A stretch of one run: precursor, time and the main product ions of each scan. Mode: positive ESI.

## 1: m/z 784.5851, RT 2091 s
184.0327 100
643.5901 35
766.5923 20
723.5397 10
725.5962 7
599.5099 5

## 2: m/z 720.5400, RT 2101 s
184.0249 100
185.0126 26
362.2302 20
702.5621 9
186.0203 9
359.2402 6

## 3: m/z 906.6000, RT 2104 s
888.5845 100
646.5273 88
847.6467 64
889.6823 34
896.8599 28
184.0749 24
897.9482 22
846.6008 17
283.0970 15
870.7401 15
819.5646 15
832.7682 14
810.7502 11
647.1523 11
651.6677 11
605.6533 11
859.8871 10
723.4728 10

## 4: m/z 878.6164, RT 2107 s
860.6696 100
819.5442 33
536.6368 27
579.5757 13
605.6918 8
577.5624 8
861.7284 7
695.5533 7
554.5882 7

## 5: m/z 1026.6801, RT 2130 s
1008.7856 100
522.6326 18
520.6441 11
864.7880 7
841.7063 7
1009.7125 6
521.7950 5
846.7144 5
863.7113 4

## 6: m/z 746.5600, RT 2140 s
184.0090 100
388.2405 24
184.9996 22
728.5032 8
185.9986 8
359.2401 7
386.2364 6

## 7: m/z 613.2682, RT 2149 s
557.3945 100
596.1232 96
239.1789 40
327.2686 23
339.9478 16
501.3460 10
594.7385 7
596.9213 6
556.4283 6

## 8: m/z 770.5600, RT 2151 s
183.9947 100
184.9922 28
629.5081 16
646.5575 15
186.0161 10
752.5707 6

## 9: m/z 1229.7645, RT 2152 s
1026.8308 100
540.5007 67
864.8292 63
1067.8580 41
1211.8245 26
522.5859 20
1170.7317 12
366.1375 11
712.3228 11
743.6014 10
1156.8524 10
932.6340 9
1100.8872 9
675.4587 9
878.7059 8
1066.3462 8
1212.8220 7
805.8190 7

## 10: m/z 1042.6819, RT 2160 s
556.5287 100
880.7099 32
538.5413 26
718.6705 24
1024.7887 10

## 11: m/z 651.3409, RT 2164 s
634.2591 100
595.3722 74
295.2376 72
321.9660 33
341.2636 9
277.2547 8
184.0047 7
539.3006 6
632.7520 5
356.9859 4

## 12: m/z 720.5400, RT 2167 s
184.0319 100
336.2249 97
385.2750 47
185.0079 31
702.5526 24
186.0582 12
362.2138 10
364.2525 7
579.5908 5
238.3014 5
360.1943 4

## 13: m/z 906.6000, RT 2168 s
646.5635 100
888.5533 79
889.7778 57
821.6251 25
604.9486 23
847.6532 21
645.5856 20
892.6091 18
605.6207 18
606.9761 16
308.0292 14
648.6292 13
765.6036 13
626.3651 13
719.7084 13
723.7162 12
783.7530 11
846.6227 11

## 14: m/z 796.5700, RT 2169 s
184.0171 100
184.9954 26
655.5835 13
778.6092 9
186.0162 7
436.3241 5

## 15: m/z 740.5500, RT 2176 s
599.5138 100
184.0143 45
681.4640 25
598.5176 11
597.5281 7
557.4645 6

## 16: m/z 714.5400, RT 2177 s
573.5022 100
184.0012 87
655.4882 12

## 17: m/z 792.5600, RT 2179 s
607.5733 100
184.0017 27
651.5616 27
606.5736 19
605.6035 13
774.5861 6
733.4918 5

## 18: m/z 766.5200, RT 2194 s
625.5520 100
707.5041 17
184.0090 16
624.5601 11
623.5303 8

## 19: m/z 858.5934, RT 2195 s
184.0066 100
673.5914 33
282.9579 14
840.5558 10
799.5394 9
659.6972 8
713.5359 7
771.5065 7
184.9466 5
841.6381 5
577.5439 5
516.5677 5
599.5806 5
674.6480 4
772.5551 4

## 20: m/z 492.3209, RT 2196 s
475.3277 100
436.2619 31
474.4646 19
435.3311 12
270.2933 6
437.3125 4

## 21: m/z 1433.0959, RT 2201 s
913.6265 100
730.5438 79
703.6090 63
744.5981 6

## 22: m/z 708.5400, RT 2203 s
184.0326 100
185.0085 32
186.0125 13
652.4657 5

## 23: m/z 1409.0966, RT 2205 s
889.6232 100
706.5481 75
703.6594 63
720.6499 9
888.8494 9
704.6812 8
705.6121 7

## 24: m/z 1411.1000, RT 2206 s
890.6658 100
891.6576 82
707.5694 76
704.6318 65
706.5753 43
889.6499 43
708.5609 40
705.6155 40
703.6194 32
721.6548 10
722.6841 5
720.7168 4

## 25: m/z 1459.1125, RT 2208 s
939.6499 100
756.6055 83
703.6184 59
770.5916 9

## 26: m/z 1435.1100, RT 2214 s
915.6562 100
732.5842 79
703.5853 61
914.6528 9
731.5747 7
746.5822 6
704.5753 5
730.5946 4

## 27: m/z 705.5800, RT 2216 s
184.0485 100
185.0598 32
687.6238 22
186.0460 14

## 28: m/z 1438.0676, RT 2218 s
732.5881 100
706.5803 89
746.5744 15
720.6481 12
1379.0994 7
917.6569 7
734.6093 6
915.6584 6
731.8151 6
889.6948 6
916.6897 5
918.6802 5
733.5962 5
707.6165 4

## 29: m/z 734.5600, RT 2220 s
184.0114 100
184.9953 27
185.9945 12
376.2392 6

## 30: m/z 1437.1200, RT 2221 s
916.7413 100
733.5582 91
917.6759 80
734.5477 60
704.6606 58
732.5820 46
915.6099 43
705.6208 40
703.6367 38
730.6616 29
706.5408 26
731.5895 18
707.6324 17
747.5994 10
1378.1075 6
745.7001 6
914.7096 6
748.6541 5

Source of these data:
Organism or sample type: Homo sapiens
MS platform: LTQ Orbitrap Velos
Preparation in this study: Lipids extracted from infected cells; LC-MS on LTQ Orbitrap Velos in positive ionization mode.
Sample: material: cells; dose: MOI 5; strain: 2B4; time: 48 h post-infection; method: lipidomics, positive ionization, LTQ Orbitrap Velos; treatment: mock infection
Project: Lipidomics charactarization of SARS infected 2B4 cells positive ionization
